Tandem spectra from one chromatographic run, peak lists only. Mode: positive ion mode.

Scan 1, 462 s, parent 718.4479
242.1514 4
260.1641 5
261.1692 7
306.1719 5
316.1531 6
334.1682 6
352.1752 6
372.1423 4
374.1597 11
434.1752 8
486.2830 18
544.2923 4
546.3022 22
547.3010 9
585.3155 4
587.4088 4
598.4064 14
599.4048 6
606.3237 17
607.3251 5
656.4112 7
657.4532 4
658.4277 36
659.4306 9
660.4317 4
715.4408 9
716.4385 13
718.4486 100

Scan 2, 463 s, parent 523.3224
163.1152 5
190.1247 5
220.0961 5
236.1304 7
262.1062 7
264.1223 15
279.1312 6
391.2578 9
411.1964 6
465.2401 5
467.2572 6
520.3148 5
521.3036 13
523.3224 100

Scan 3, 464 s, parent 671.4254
175.1317 23
261.1359 17
272.2007 16
297.1963 22
299.2132 28
301.1456 26
308.1532 19
313.2013 17
315.2091 36
316.1948 18
332.1832 74
333.1801 18
343.1998 100
344.2067 25
361.2142 80
362.2167 22
388.2465 32
389.2482 33
421.2570 100
422.2596 19
435.2884 21
447.2921 17
499.2744 23
505.3336 34
506.3324 22
508.2983 18
530.3438 18
563.3762 17

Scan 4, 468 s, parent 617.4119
182.0837 18
293.1703 19
334.1277 21
393.9712 30
417.2656 13
445.2613 19
463.3057 13
475.9925 20
477.9912 19
505.2872 34
506.2800 22
540.0042 51
557.3894 22
558.0156 34
561.2496 19
617.4101 100

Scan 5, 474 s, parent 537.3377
139.0764 4
166.0541 3
184.0567 4
191.1080 12
193.0504 7
195.0659 4
208.1355 5
213.0760 13
226.1425 5
236.1290 27
237.1337 9
250.1430 5
254.1391 28
255.1380 6
272.1476 5
278.1384 15
293.1691 3
296.1484 19
314.1591 8
365.1866 4
366.2602 9
408.2666 4
425.2155 15
426.2145 4
426.2800 4
477.3168 5
535.3234 12
537.3383 100

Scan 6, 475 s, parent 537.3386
149.0589 7
185.0778 7
191.1075 10
195.0663 8
208.1314 8
209.1170 8
211.0607 9
213.0754 24
236.1281 62
237.1120 16
250.1448 8
254.1387 29
255.1386 7
278.1381 16
279.1392 5
285.1405 6
296.1497 21
363.1802 6
366.2667 9
380.2788 7
384.2760 12
408.2759 7
421.2549 7
425.2127 10
477.3172 14
478.3209 7
535.3212 26
537.3373 100

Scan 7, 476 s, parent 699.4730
175.1326 6
270.1477 5
334.1669 5
335.1784 6
389.2546 11
447.2906 14
505.3352 6
563.3766 7
564.3751 7
573.4815 7
587.5075 6
619.4056 5
621.4219 5
622.4092 5
640.4407 5
699.4739 100

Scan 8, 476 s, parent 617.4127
223.1467 24
269.1440 40
287.9454 24
311.1626 35
393.9695 23
401.2724 37
445.2718 25
475.9957 23
477.9915 27
505.2869 19
540.0034 62
554.4011 28
557.3884 80
558.3904 48
562.3356 20
617.4101 100

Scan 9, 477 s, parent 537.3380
149.0616 7
167.0704 7
191.1073 7
195.0652 11
208.0607 5
208.1344 7
213.0766 32
214.0849 7
236.1276 27
237.1158 8
238.1205 5
250.1423 6
254.1388 20
255.1405 7
269.1360 5
296.1491 11
314.1583 5
365.1954 7
366.2636 5
408.2737 6
421.2550 7
423.1989 5
425.2109 11
426.2137 5
475.3022 5
477.3158 22
535.3236 22
537.3371 100

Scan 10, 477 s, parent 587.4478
241.1072 6
531.3666 5
585.4635 7
587.4482 100

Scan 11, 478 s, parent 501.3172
169.0861 6
197.0820 5
499.3261 7
501.3172 100

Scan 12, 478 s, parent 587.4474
241.1067 5
478.2397 5
587.4484 100

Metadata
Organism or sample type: Solanum lycopersicum
Acquired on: maXis
Material: petiole
Method: maXis QTOF, C18, positive mode
Dataset: 3D Nightshade MaXis
Keywords: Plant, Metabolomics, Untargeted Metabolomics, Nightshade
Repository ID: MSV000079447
